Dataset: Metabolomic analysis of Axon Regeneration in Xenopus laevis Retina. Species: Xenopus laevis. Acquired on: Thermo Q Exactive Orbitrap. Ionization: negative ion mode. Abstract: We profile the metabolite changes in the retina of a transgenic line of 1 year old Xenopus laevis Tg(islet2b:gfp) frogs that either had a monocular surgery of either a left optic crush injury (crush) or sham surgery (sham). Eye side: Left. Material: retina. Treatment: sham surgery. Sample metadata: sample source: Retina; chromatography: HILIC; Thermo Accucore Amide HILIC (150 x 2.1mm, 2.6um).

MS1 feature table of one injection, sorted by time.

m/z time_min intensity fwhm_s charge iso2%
344.9793 4.72 2.6e4 12 - -
300.0972 4.72 2.5e4 5 - -
140.9853 4.72 2.5e4 4 - -
204.9439 4.72 2.5e4 4 - -
174.8644 4.72 2.5e4 4 - -
244.0960 4.72 2.4e4 5 - -
71.0127 4.72 2.4e4 5 - -
445.6760 4.72 2.3e4 4 - -
314.1129 4.72 2.3e4 5 - -
162.9022 4.72 2.3e4 4 - -
164.8389 4.72 2.2e4 4 - -
105.9594 4.72 2.0e4 7 - -
237.0996 4.72 2.0e4 5 - -
116.0030 4.72 1.9e4 5 - -
251.1153 4.72 1.9e4 4 - -
465.7195 4.72 1.9e4 8 - -
140.9120 4.72 1.9e4 6 - -
293.0899 4.72 1.9e4 5 - -
225.7958 4.72 1.8e4 13 - -
182.9881 4.72 1.8e4 4 - -
188.9328 4.72 1.8e4 12 - -
879.1752 4.72 1.7e4 5 - -
118.0000 4.72 1.7e4 8 - -
199.8801 4.72 1.6e4 6 - -
425.2048 4.72 1.5e4 7 - -
154.8979 4.72 1.5e4 13 - -
298.0970 4.72 1.5e4 4 - -
300.0317 4.72 1.5e4 10 - -
329.1530 4.72 1.4e4 34 - -
139.0012 4.72 1.4e4 8 - -
162.8333 4.72 1.3e4 5 - -
87.7150 4.72 1.3e4 4 - -
241.7582 4.72 1.3e4 6 - -
239.7604 4.72 1.2e4 9 - -
199.7297 4.72 1.2e4 10 - -
110.8981 4.72 1.2e4 9 - -
789.4238 4.72 1.1e4 8 - -
231.0711 4.72 1.0e4 19 - -
158.0716 4.72 9.8e3 7 - -
117.0197 4.72 9.8e3 17 - -
